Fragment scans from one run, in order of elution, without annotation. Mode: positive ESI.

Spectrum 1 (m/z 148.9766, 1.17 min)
{"mz": [78.0264, 78.9956, 84.9595, 87.0295, 88.9537, 97.0036, 100.9885, 105.0403, 107.0355, 114.0451, 115.0089, 116.0397, 117.0461, 118.0028, 125.9784, 130.0091, 130.9597, 133.0144], "i": [24, 19, 25, 20, 30, 17, 20, 67, 21, 100, 16, 22, 65, 14, 18, 34, 16, 33]}

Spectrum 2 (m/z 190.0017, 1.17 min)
{"mz": [84.9538, 125.9895, 131.0155, 134.9400, 138.9879, 144.0025, 144.0324, 152.9583, 162.0085, 163.1089, 166.9876, 168.0663, 170.9613, 184.0149], "i": [35, 17, 27, 35, 32, 53, 46, 29, 72, 31, 32, 41, 100, 33]}

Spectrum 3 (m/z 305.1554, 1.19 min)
{"mz": [171.0620, 188.0326, 192.0581, 209.0624, 211.0684, 213.0748, 221.0556, 228.8807, 239.0622, 251.0784, 252.0569, 277.1305, 278.0601, 286.9350, 288.7554, 303.0826, 303.1735, 305.1572], "i": [4, 5, 4, 8, 3, 4, 5, 6, 3, 8, 3, 4, 5, 6, 5, 4, 3, 100]}

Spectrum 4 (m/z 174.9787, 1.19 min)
{"mz": [106.9906, 120.9779, 125.0063, 125.0563, 126.0449, 134.9858, 135.0150, 138.9537, 138.9708, 144.0284, 147.9742, 150.0123, 154.0744, 156.9657, 157.9672, 158.0033, 164.9605, 174.9808], "i": [5, 7, 22, 7, 8, 5, 6, 8, 7, 12, 7, 7, 58, 24, 6, 42, 10, 100]}

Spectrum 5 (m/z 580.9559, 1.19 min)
{"mz": [274.8941, 350.8743, 356.8096, 388.9867, 392.8355, 393.8425, 410.8355, 428.8522, 430.8671, 446.8684, 464.8694, 466.9771, 482.8914, 484.9648, 485.9674, 523.7901, 553.7546, 580.9614], "i": [28, 28, 28, 27, 38, 32, 69, 81, 30, 100, 33, 29, 36, 48, 30, 33, 27, 92]}

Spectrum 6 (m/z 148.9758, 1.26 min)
{"mz": [84.9611, 87.0310, 88.9517, 96.0330, 97.0093, 112.9887, 114.0434, 114.9236, 118.0037, 122.0214, 130.0049, 130.9680, 132.9652, 137.0415, 138.9909], "i": [32, 54, 48, 39, 36, 32, 100, 5, 14, 46, 32, 58, 19, 46, 59]}

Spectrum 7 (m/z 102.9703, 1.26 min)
{"mz": [84.9604, 88.0219, 97.0265, 102.9712], "i": [100, 35, 18, 56]}

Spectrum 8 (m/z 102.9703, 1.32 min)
{"mz": [75.0163, 79.0184, 84.9599, 84.9815, 85.0120, 88.0234, 90.0176, 97.0305, 102.9710], "i": [16, 12, 100, 8, 11, 31, 14, 24, 19]}

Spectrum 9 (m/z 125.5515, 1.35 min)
{"mz": [84.9586, 84.9764, 88.9878, 97.0091, 102.9694, 105.0356, 107.0024, 107.9893, 116.9391, 120.9809], "i": [67, 52, 55, 100, 47, 64, 50, 58, 51, 59]}

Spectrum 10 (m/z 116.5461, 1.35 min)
{"mz": [97.9903, 114.0460], "i": [16, 100]}

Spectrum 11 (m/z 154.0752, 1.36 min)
{"mz": [96.0342, 104.9696, 124.9975, 132.0448, 133.0222, 133.9765, 134.9846, 137.0572, 144.0632, 151.0242, 154.0758], "i": [24, 3, 23, 16, 6, 21, 14, 23, 19, 18, 100]}

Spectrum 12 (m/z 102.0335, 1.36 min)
{"mz": [79.0141, 84.9589, 97.0279], "i": [20, 100, 16]}

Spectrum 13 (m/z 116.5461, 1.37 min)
{"mz": [105.0362, 106.9955, 114.0443, 115.0038, 115.0457], "i": [42, 25, 100, 30, 18]}

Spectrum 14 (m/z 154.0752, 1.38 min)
{"mz": [87.1210, 114.0477, 119.0395, 125.0029, 125.0178, 125.0507, 133.9798, 134.9944, 135.0219, 144.0307, 154.0733], "i": [8, 23, 18, 23, 12, 21, 26, 17, 8, 18, 100]}

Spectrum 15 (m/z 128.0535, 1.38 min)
{"mz": [100.9888, 105.0394, 114.0433, 115.0075, 117.0173, 117.1364, 118.0554, 123.0493], "i": [12, 100, 46, 21, 8, 8, 13, 12]}

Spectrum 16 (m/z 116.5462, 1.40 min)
{"mz": [85.0271, 105.0405, 114.0497], "i": [42, 100, 12]}

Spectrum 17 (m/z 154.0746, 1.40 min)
{"mz": [96.9938, 106.1421, 106.9887, 109.0665, 125.0013, 125.0593, 131.9306, 131.9771, 132.0449, 133.0130, 134.9383, 134.9914, 135.0161, 143.0248, 144.0258, 145.0510, 151.0249, 154.0742], "i": [16, 5, 8, 9, 34, 21, 11, 22, 39, 32, 17, 21, 15, 16, 24, 17, 10, 100]}

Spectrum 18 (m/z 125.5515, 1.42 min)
{"mz": [84.9586, 88.9488, 88.9902, 89.9645, 97.0079, 99.0141, 102.9746, 102.9936, 105.0340, 106.9939, 114.0457], "i": [100, 5, 28, 34, 30, 30, 31, 23, 12, 92, 70]}

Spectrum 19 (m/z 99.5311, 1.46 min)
{"mz": [79.0183, 88.0224, 90.5272, 97.0311, 97.5310, 99.5320], "i": [25, 100, 66, 27, 26, 48]}

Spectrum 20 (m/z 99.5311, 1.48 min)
{"mz": [79.0146, 88.0227, 97.0299, 97.9913], "i": [11, 100, 57, 89]}

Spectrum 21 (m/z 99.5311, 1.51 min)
{"mz": [88.0219, 97.0282, 98.0302], "i": [100, 32, 29]}

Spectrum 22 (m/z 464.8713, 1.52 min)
{"mz": [332.8647, 350.8802, 351.8735, 368.8835, 369.8706, 374.8285, 390.3605, 392.8302, 395.8309, 410.8457, 416.8473, 428.8531, 429.8555, 437.1628, 446.8653, 447.8547, 448.8628, 464.8734], "i": [48, 29, 31, 74, 36, 70, 32, 80, 28, 33, 36, 60, 42, 34, 91, 29, 54, 100]}

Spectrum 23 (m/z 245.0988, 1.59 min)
{"mz": [177.0134, 180.9452, 184.9827, 209.0715, 219.0382, 222.0282, 231.9285, 233.1725, 234.8336, 245.1009], "i": [8, 8, 18, 9, 2, 8, 8, 3, 1, 100]}

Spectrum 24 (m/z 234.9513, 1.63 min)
{"mz": [97.0764, 134.9398, 170.9506, 175.1134, 191.0579, 193.9367, 198.9271, 207.0257, 207.0531, 209.0277, 209.0650, 212.0028, 216.0591, 216.9406, 216.9562, 218.9347, 219.0547, 234.9514], "i": [6, 8, 6, 7, 23, 8, 16, 5, 15, 6, 16, 8, 7, 6, 6, 5, 59, 100]}

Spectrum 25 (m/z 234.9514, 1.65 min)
{"mz": [146.9902, 166.9269, 170.0501, 189.0466, 191.0579, 194.9055, 198.9284, 199.1051, 205.0114, 207.0276, 207.0521, 209.0680, 216.9429, 216.9622, 219.0637, 226.0409, 231.9349, 234.9502], "i": [7, 11, 7, 19, 14, 15, 34, 7, 7, 8, 12, 27, 11, 9, 15, 9, 12, 100]}

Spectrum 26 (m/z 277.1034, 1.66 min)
{"mz": [133.0105, 145.0198, 147.1125, 197.1584, 212.9224, 216.9338, 219.0526, 221.9276, 234.9532, 237.0627, 248.9380, 252.9586, 254.9600, 257.9683, 266.9504, 269.9186, 272.9289, 277.1036], "i": [8, 7, 7, 8, 7, 8, 15, 15, 25, 9, 17, 22, 10, 12, 22, 14, 11, 100]}

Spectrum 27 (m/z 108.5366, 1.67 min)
{"mz": [87.0023, 88.0222, 96.0102, 97.0300, 100.0321], "i": [76, 92, 84, 100, 92]}

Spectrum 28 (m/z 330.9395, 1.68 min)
{"mz": [152.1095, 167.0321, 171.9306, 192.9053, 244.8681, 259.8933, 261.1269, 262.1284, 276.8957, 294.9147, 296.8929, 303.1885, 303.8929, 308.1079, 308.9123, 311.1936, 312.9332, 330.9408], "i": [21, 28, 24, 22, 26, 32, 30, 21, 29, 90, 32, 28, 21, 23, 29, 28, 100, 94]}

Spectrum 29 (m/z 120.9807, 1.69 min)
{"mz": [84.9608, 85.9616, 97.0283, 102.0108, 102.9712, 103.0197, 120.9808], "i": [100, 5, 10, 11, 93, 5, 62]}

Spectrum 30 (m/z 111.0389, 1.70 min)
{"mz": [81.5223, 88.0218, 90.5297, 94.3306, 98.0232, 98.5101, 99.4469, 99.5340, 100.0361, 100.2466, 108.5387], "i": [30, 35, 84, 6, 6, 24, 5, 100, 36, 8, 64]}

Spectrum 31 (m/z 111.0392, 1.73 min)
{"mz": [79.0176, 88.0232, 97.0279, 98.0168, 98.9513, 100.0336], "i": [72, 54, 100, 26, 12, 66]}

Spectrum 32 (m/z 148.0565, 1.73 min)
{"mz": [100.9897, 105.0366, 117.0370, 129.9579, 130.0036, 130.0191, 135.9772, 139.0515, 145.0158], "i": [16, 15, 14, 23, 22, 23, 22, 100, 20]}

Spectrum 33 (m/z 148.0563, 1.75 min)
{"mz": [86.9525, 88.9460, 102.9725, 115.0048, 120.9800, 126.0418, 133.9801, 139.0523, 146.0242, 148.0583], "i": [8, 9, 21, 12, 11, 23, 18, 100, 11, 62]}

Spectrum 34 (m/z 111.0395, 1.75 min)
{"mz": [87.0069, 88.0258, 99.0134], "i": [47, 100, 45]}

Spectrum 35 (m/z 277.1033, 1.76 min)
{"mz": [127.0406, 183.8928, 188.9734, 195.0219, 195.9000, 198.9308, 207.0269, 219.0689, 232.9262, 234.9543, 248.9922, 249.9413, 249.9809, 251.0810, 252.9612, 266.9514, 267.9730, 277.1049], "i": [5, 5, 5, 6, 6, 9, 5, 6, 6, 14, 7, 6, 7, 8, 27, 12, 6, 100]}

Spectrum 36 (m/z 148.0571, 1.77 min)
{"mz": [84.9586, 105.0367, 113.0333, 114.0397, 126.0476, 130.0089, 134.0283, 139.0520, 140.0483, 148.0587], "i": [13, 19, 12, 6, 16, 25, 24, 100, 23, 60]}

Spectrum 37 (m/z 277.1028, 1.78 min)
{"mz": [149.0189, 194.9166, 199.9322, 207.0516, 209.9286, 212.9189, 230.8698, 230.9312, 234.9541, 237.0647, 240.9290, 248.9409, 251.9153, 252.9624, 253.0821, 260.9174, 266.9512, 277.1063], "i": [8, 9, 5, 9, 6, 10, 6, 6, 21, 7, 5, 14, 5, 10, 6, 9, 19, 100]}

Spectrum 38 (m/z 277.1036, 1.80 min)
{"mz": [159.0490, 173.9316, 199.9557, 212.9158, 217.8959, 219.0590, 230.9291, 234.9549, 235.0273, 235.9495, 248.9434, 251.0808, 252.9610, 254.9571, 257.9747, 260.9135, 266.9521, 277.1032], "i": [5, 5, 6, 10, 6, 6, 5, 19, 7, 6, 11, 6, 8, 5, 9, 5, 5, 100]}

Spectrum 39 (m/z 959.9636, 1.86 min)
{"mz": [337.0719, 352.8474, 429.0340, 442.4855, 693.6890, 797.4147, 820.6140, 833.7321, 862.8977, 941.4690, 957.9828], "i": [70, 56, 100, 92, 81, 14, 65, 49, 100, 64, 79]}

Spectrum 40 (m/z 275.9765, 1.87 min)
{"mz": [148.9869, 194.9113, 210.9092, 212.9180, 216.9512, 222.9227, 230.9311, 234.9563, 235.9552, 239.9294, 243.9196, 248.9822, 250.9403, 252.9676, 257.9694, 258.0548, 266.9521, 267.0269], "i": [23, 34, 22, 27, 40, 32, 31, 100, 48, 23, 26, 26, 23, 47, 43, 25, 49, 28]}

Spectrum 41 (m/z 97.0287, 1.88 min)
{"mz": [78.9939], "i": [100]}

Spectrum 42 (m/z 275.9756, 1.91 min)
{"mz": [158.9755, 162.0332, 194.9061, 197.0628, 203.9113, 210.9125, 231.9763, 234.9477, 248.9399, 252.9617, 253.9609, 257.9691, 258.9857, 266.9498, 268.9359, 270.9396, 270.9709, 272.8825], "i": [34, 23, 56, 31, 24, 29, 23, 77, 47, 96, 31, 100, 22, 89, 32, 22, 34, 26]}

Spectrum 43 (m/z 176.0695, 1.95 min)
{"mz": [92.9502, 98.0572, 100.9953, 115.9708, 124.9968, 132.0394, 133.9807, 139.9617, 141.9577, 154.0557, 156.9717, 157.0018, 157.9707, 158.0078, 158.9683, 163.0335, 167.0210, 176.0687], "i": [7, 8, 8, 7, 7, 9, 6, 8, 6, 22, 14, 2, 5, 18, 8, 6, 4, 100]}

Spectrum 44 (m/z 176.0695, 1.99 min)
{"mz": [97.0266, 106.9924, 126.0100, 132.0440, 133.9783, 138.9587, 139.9652, 140.9604, 143.0124, 144.1088, 153.9559, 154.0612, 156.9738, 157.0504, 158.0010, 158.9655, 168.0739, 176.0713], "i": [6, 9, 6, 5, 6, 5, 3, 3, 3, 7, 4, 14, 9, 5, 13, 4, 5, 100]}

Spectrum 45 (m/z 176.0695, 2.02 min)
{"mz": [92.9859, 100.9923, 121.0282, 124.0381, 130.0472, 132.0433, 138.9619, 140.9560, 145.0504, 154.0562, 156.9723, 157.0175, 157.9624, 157.9756, 158.9718, 162.0669, 167.0627, 176.0701], "i": [4, 4, 3, 4, 4, 3, 6, 4, 6, 13, 7, 3, 7, 5, 4, 4, 3, 100]}

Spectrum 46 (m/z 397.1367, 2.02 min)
{"mz": [207.0549, 263.0819, 307.1099, 351.1329, 352.1371, 353.1344], "i": [4, 13, 6, 100, 12, 6]}

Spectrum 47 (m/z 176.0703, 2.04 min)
{"mz": [106.9928, 124.9997, 132.0434, 145.0594, 153.0510, 154.0583, 154.1291, 156.9781, 157.9701, 158.9718, 158.9981, 161.8508, 163.0329, 163.9623, 168.0173, 168.9549, 176.0708], "i": [5, 4, 13, 9, 8, 18, 8, 14, 5, 6, 4, 3, 7, 6, 4, 4, 100]}

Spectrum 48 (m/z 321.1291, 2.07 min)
{"mz": [136.0778, 161.0663, 189.0303, 197.0129, 207.0548, 214.9244, 229.0551, 232.9294, 251.0366, 251.9079, 251.9438, 254.0490, 276.9303, 277.1577, 285.1847, 301.6910, 319.1307, 321.1289], "i": [5, 2, 2, 2, 3, 1, 1, 2, 2, 2, 2, 3, 2, 1, 2, 2, 2, 100]}

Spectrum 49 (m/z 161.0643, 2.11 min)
{"mz": [84.9610, 100.9908, 113.0363, 117.0367, 125.0329, 125.9849, 126.0435, 138.0440, 139.0518, 143.9972, 145.0147, 148.0558, 155.0209, 161.0648], "i": [1, 1, 1, 1, 1, 1, 4, 1, 16, 2, 1, 5, 1, 100]}

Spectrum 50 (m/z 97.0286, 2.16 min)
{"mz": [78.9977], "i": [100]}

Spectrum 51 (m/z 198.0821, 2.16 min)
{"mz": [117.0386, 132.1253, 137.0760, 138.9568, 154.0558, 156.9732, 157.9434, 157.9759, 167.0771, 174.9815, 176.0695, 179.9843, 181.1347, 181.9908, 193.9691, 194.9903, 198.0830], "i": [9, 7, 11, 9, 11, 13, 5, 7, 9, 18, 8, 4, 5, 8, 6, 8, 100]}

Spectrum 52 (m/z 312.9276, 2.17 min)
{"mz": [157.0794, 237.1100, 258.8908, 259.9908, 260.9125, 265.7816, 266.9117, 276.9112, 276.9461, 281.9014, 285.0884, 286.9087, 294.9200, 295.9218, 298.9197, 299.8999, 311.0985, 312.9292], "i": [17, 24, 17, 17, 46, 18, 22, 96, 29, 21, 21, 39, 65, 20, 20, 17, 20, 100]}

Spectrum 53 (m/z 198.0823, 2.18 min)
{"mz": [131.0001, 134.0351, 145.0535, 145.0767, 151.0158, 154.0546, 156.9646, 167.0498, 170.9619, 174.9902, 175.0557, 176.0203, 176.0692, 179.0668, 179.9910, 181.0064, 187.0440, 198.0829], "i": [3, 4, 6, 4, 3, 10, 4, 2, 3, 8, 3, 4, 11, 3, 4, 4, 5, 100]}

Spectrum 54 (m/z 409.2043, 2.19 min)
{"mz": [157.0889, 219.0533, 233.9328, 297.9004, 312.3768, 316.8453, 318.8191, 334.3723, 338.8932, 340.2907, 350.8805, 359.8847, 360.3786, 386.7969, 389.8476, 390.9002, 397.3603, 409.2038], "i": [8, 8, 7, 7, 6, 10, 7, 9, 6, 7, 9, 7, 6, 7, 6, 8, 6, 100]}

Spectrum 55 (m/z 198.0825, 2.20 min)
{"mz": [110.0973, 111.0816, 123.0328, 132.0411, 138.9601, 139.0354, 154.0577, 160.9729, 163.0291, 166.9527, 167.0665, 174.9773, 176.0715, 176.9765, 188.9673, 191.0591, 193.0383, 198.0819], "i": [3, 3, 5, 2, 2, 3, 5, 3, 3, 3, 4, 12, 16, 2, 3, 3, 2, 100]}

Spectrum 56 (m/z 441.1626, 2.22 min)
{"mz": [245.0735, 307.1104, 324.1121, 351.1295, 364.8879, 395.1605, 396.1634, 397.1571, 439.1732], "i": [4, 9, 6, 11, 4, 100, 13, 7, 6]}

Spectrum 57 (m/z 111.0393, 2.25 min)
{"mz": [88.0221, 90.9498, 97.0278, 100.0288, 105.0208], "i": [100, 44, 30, 52, 33]}

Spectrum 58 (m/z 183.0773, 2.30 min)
{"mz": [126.0437, 139.0510, 148.0542, 161.0645, 162.0692, 163.0273, 183.0779], "i": [1, 7, 2, 23, 2, 1, 100]}

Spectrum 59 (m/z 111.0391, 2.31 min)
{"mz": [74.9287, 88.0232, 97.0314, 97.9914, 100.0339, 106.0201, 111.0414], "i": [23, 100, 66, 20, 34, 32, 29]}

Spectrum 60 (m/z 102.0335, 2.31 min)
{"mz": [79.0247, 84.9603, 88.0197, 97.0283, 100.0289], "i": [19, 100, 20, 44, 9]}

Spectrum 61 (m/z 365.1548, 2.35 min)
{"mz": [86.0971, 193.9446, 211.0760, 223.0599, 233.0709, 243.8706, 244.1107, 247.0156, 248.9361, 266.8636, 313.8910, 318.9537, 321.1191, 330.8913, 336.8833, 347.9962, 363.1653, 365.1540], "i": [14, 17, 11, 12, 21, 18, 17, 11, 19, 14, 13, 17, 26, 10, 13, 20, 16, 100]}

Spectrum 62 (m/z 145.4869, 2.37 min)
{"mz": [84.9608, 110.0099, 117.0360, 122.0245, 124.9735, 133.9776], "i": [49, 91, 100, 80, 62, 71]}

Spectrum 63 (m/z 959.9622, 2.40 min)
{"mz": [189.0886, 341.9352, 386.4752, 495.2474, 516.2209, 559.8352, 655.9766, 659.6125, 750.3456, 755.1591, 762.6833, 771.6644, 799.2566, 826.1066, 880.6167, 911.6413, 957.9409, 959.9715], "i": [7, 9, 9, 11, 14, 9, 12, 10, 16, 10, 10, 7, 6, 11, 10, 9, 9, 100]}

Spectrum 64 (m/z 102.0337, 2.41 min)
{"mz": [79.0162, 84.9635, 88.0224, 93.9862, 97.0285], "i": [49, 57, 87, 8, 100]}

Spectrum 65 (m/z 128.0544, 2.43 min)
{"mz": [84.9621, 87.0277, 114.0460], "i": [100, 80, 79]}

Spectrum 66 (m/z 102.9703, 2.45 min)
{"mz": [79.0196, 84.9590, 97.0286], "i": [44, 42, 100]}

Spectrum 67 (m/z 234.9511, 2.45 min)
{"mz": [147.1137, 180.9082, 195.9229, 198.9307, 200.9503, 207.0312, 207.0617, 208.9244, 209.0717, 213.2669, 216.9364, 219.1517, 223.0748, 224.9642, 227.0821, 227.9916, 229.9264, 234.9502], "i": [11, 10, 16, 19, 16, 12, 10, 18, 12, 11, 19, 13, 18, 10, 14, 21, 17, 100]}

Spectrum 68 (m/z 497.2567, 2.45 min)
{"mz": [156.9807, 215.9177, 242.9352, 277.0986, 292.9773, 337.0814, 384.9990, 387.1250, 392.7867, 434.8300, 436.2199, 436.9453, 443.0804, 444.3227, 451.9649, 458.8282, 493.7613, 497.2581], "i": [8, 8, 12, 11, 8, 7, 10, 9, 8, 16, 8, 9, 11, 8, 10, 11, 14, 100]}

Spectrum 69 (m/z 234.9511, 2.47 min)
{"mz": [115.0081, 133.0174, 173.0075, 173.0427, 180.9149, 188.9699, 191.0565, 193.0121, 198.9272, 202.9519, 207.0595, 208.9232, 210.9493, 216.9395, 217.9192, 219.0527, 223.0726, 234.9487], "i": [9, 8, 8, 10, 8, 7, 8, 12, 12, 14, 15, 17, 12, 44, 8, 46, 12, 100]}

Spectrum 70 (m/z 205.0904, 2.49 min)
{"mz": [139.0499, 152.0545, 160.0565, 161.0631, 169.9091, 170.9613, 179.0462, 181.0479, 183.0791, 189.0421, 194.0855, 203.0661, 205.0907], "i": [1, 1, 2, 8, 1, 1, 2, 1, 15, 6, 1, 1, 100]}

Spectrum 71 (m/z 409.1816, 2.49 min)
{"mz": [157.0856, 196.9076, 223.9235, 232.9352, 239.0996, 241.9470, 260.9157, 311.8864, 324.0775, 334.2519, 335.1440, 341.8779, 372.8626, 387.1951, 388.8978, 401.1275, 407.2276, 409.1826], "i": [8, 7, 7, 12, 10, 6, 6, 7, 6, 7, 9, 6, 8, 6, 13, 7, 6, 100]}

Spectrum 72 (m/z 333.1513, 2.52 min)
{"mz": [138.9796, 141.9574, 235.0962, 236.8636, 254.8786, 269.8683, 277.9143, 279.1887, 294.9175, 298.0057, 299.9053, 303.8971, 305.0957, 308.9256, 312.9459, 314.9334, 331.2017, 333.1541], "i": [6, 10, 8, 7, 8, 8, 9, 9, 17, 12, 9, 6, 6, 10, 6, 7, 12, 100]}

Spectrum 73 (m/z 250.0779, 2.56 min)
{"mz": [87.0432, 107.0505, 112.9878, 133.0500, 170.9960, 184.0619, 185.0375, 186.9252, 193.0623, 194.0460, 209.9535, 219.0139, 230.9270, 231.0097, 232.9188, 234.9506, 239.0637, 250.0766], "i": [8, 14, 7, 14, 9, 9, 8, 7, 31, 8, 11, 9, 11, 8, 10, 8, 8, 100]}

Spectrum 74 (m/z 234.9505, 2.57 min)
{"mz": [112.9897, 138.0305, 146.0450, 160.0450, 184.9386, 189.0432, 189.1574, 191.0590, 198.9322, 205.0216, 211.9493, 212.9644, 213.0819, 215.1172, 216.9406, 217.9383, 219.0493, 234.9522], "i": [7, 9, 8, 7, 10, 7, 8, 8, 11, 9, 9, 15, 10, 7, 29, 7, 20, 100]}

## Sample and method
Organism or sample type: Homo sapiens
Mass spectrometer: maXis
Sample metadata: extract: ethanol-water 1:1; material: facial skin swab; clinical group: healthy; method: C18 reverse phase, ESI positive, maXis
Study: Shiseido skin samples
Keywords: skin, beauty products
MassIVE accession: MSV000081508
